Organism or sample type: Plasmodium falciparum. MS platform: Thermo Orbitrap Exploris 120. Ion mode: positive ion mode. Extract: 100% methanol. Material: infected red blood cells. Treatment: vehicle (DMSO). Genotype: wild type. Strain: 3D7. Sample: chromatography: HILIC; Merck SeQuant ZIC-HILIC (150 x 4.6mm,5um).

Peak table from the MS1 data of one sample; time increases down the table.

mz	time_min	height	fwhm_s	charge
759.638	6.07	2.4e6	36	-
729.591	6.07	2.0e6	34	1
610.184	6.07	2.0e6	128	-
78.287	6.07	1.6e6	25	-
536.166	6.07	1.4e6	60	-
215.175	6.07	1.0e6	31	-
757.622	6.07	9.6e5	44	-
773.653	6.07	7.4e5	32	-
764.606	6.07	7.2e5	11	-
90.634	6.07	7.1e5	40	-
243.170	6.07	6.7e5	8	-
256.176	6.07	4.5e5	14	-
198.149	6.07	3.9e5	31	-
745.623	6.07	3.7e5	16	-
594.377	6.07	3.3e5	5	-
90.633	6.07	2.9e5	49	-
720.574	6.07	2.6e5	5	-
288.144	6.07	2.5e5	6	-
717.591	6.09	2.2e6	29	1
690.563	6.09	2.0e6	22	-
801.685	6.09	2.0e6	39	1
706.593	6.09	1.0e6	9	-
842.719	6.09	1.0e6	75	1
199.180	6.09	4.3e5	8	-
538.163	6.09	3.8e5	17	-
78.399	6.09	2.9e5	17	-
441.344	6.10	9.7e5	10	-
721.587	6.10	5.1e5	5	1
170.096	6.10	3.2e5	6	-
195.123	6.12	1.4e6	12	-
239.149	6.12	1.0e6	18	-
230.248	6.12	9.6e5	6	-
414.358	6.12	8.0e5	7	-
522.356	6.13	2.0e6	7	1
658.616	6.13	1.9e6	6	-
746.968	6.13	1.5e6	3	-
654.214	6.13	1.4e6	5	-
649.911	6.13	1.3e6	8	-
719.570	6.13	1.0e6	9	-
695.326	6.13	9.7e5	4	-
